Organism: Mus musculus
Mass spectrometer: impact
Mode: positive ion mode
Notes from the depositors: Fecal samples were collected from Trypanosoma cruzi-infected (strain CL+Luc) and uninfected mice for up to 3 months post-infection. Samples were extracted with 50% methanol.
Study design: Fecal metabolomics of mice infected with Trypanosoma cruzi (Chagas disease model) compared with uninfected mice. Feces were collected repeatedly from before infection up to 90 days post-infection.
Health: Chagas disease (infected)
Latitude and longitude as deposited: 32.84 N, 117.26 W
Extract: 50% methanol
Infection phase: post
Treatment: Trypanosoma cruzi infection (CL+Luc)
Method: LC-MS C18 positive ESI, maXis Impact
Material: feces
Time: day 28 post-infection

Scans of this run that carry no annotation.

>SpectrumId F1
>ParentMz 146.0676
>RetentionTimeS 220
Ion m/z,intensity
89.0442,67
90.0515,72
91.0604,999
92.0633,99
117.0632,829
118.0706,697
119.0740,70
128.0553,90
130.0707,49
146.0683,46

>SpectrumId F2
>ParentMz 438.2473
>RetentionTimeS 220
Ion m/z,intensity
120.0862,199
147.0491,768
157.1127,189
204.1069,390
206.1210,309
225.0964,256
265.0907,248
267.1048,145
285.1179,169
290.0847,161
291.0688,588
292.2053,189
323.0959,193
348.1264,999
349.1285,200
363.2031,333
419.1994,487
436.2265,758

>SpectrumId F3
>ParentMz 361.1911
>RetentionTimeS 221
Ion m/z,intensity
110.0772,41
137.0651,62
289.1662,999
290.1722,120
361.1870,846

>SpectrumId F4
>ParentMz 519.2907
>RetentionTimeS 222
Ion m/z,intensity
86.1032,215
116.0762,584
120.0863,526
136.0804,91
147.1188,99
159.0979,80
173.1339,290
183.1544,77
201.1266,131
206.1225,99
211.1487,999
212.1499,130
229.1591,375
231.1761,76
239.1437,434
257.1539,196
263.1430,644
264.1455,89

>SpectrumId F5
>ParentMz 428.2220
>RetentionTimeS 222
Ion m/z,intensity
70.0720,137
84.0512,155
86.1034,789
101.0761,170
110.0770,999
120.0872,586
154.0665,124
159.0995,206
159.1176,450
201.1283,144
209.1014,126
217.1024,195
217.1390,859
218.1395,177
232.0795,231
245.1335,519
246.1341,149
273.1282,140

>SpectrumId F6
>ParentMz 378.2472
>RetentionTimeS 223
Ion m/z,intensity
70.0724,81
72.0877,184
86.1028,658
110.0756,145
120.0865,999
137.0653,151
166.0912,172
172.1199,244
175.0819,132
176.1120,166
185.1693,527
187.1500,203
205.0903,112
213.1653,96
217.1423,140
221.1326,90
304.1481,98
376.1825,94

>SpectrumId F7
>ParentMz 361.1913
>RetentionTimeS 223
Ion m/z,intensity
86.1035,225
87.1067,54
120.0889,76
136.0786,47
137.0648,191
137.1027,42
199.1859,62
289.1665,999
290.1691,66
303.1830,51
361.1864,778

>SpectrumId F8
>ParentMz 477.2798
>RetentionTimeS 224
Ion m/z,intensity
86.1031,64
101.0769,41
116.0764,303
120.0865,424
126.0277,50
142.1276,48
175.1165,41
187.1492,999
188.1521,115
193.1277,45
215.1438,295
216.1467,44
263.1435,293
264.1465,51
354.2313,91

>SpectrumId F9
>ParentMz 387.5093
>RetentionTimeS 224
Ion m/z,intensity
70.0715,181
84.0507,129
86.1027,230
110.0768,999
120.0866,599
143.1239,162
161.0659,260
171.0283,133
203.0547,149
217.1392,403
242.0633,136
243.0470,173
245.1352,145
253.0914,133
260.0747,295
285.1153,141
288.0693,360
373.1577,146

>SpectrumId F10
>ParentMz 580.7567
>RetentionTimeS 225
Ion m/z,intensity
70.0720,82
86.1028,136
110.0771,999
120.0868,143
136.0828,86
154.0668,129
176.0980,66
215.1439,54
217.1378,196
232.0810,76
245.1328,167
263.1426,59
288.0681,85
289.1778,55
373.1573,76
401.1524,160
504.1598,129
521.1898,146

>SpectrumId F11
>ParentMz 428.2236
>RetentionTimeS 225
Ion m/z,intensity
72.0876,102
86.1029,257
110.0774,276
120.0864,334
136.0826,150
159.0732,99
159.0954,138
173.1354,175
187.1479,83
216.1284,281
245.1328,94
255.1186,205
273.1281,999
274.1282,138
279.0999,89
298.2231,173
382.2805,83
428.2267,94

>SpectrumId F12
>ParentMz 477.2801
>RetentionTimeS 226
Ion m/z,intensity
86.1029,71
116.0766,314
120.0867,462
142.1277,42
187.1491,999
188.1522,123
215.1435,292
263.1437,272
264.1473,51
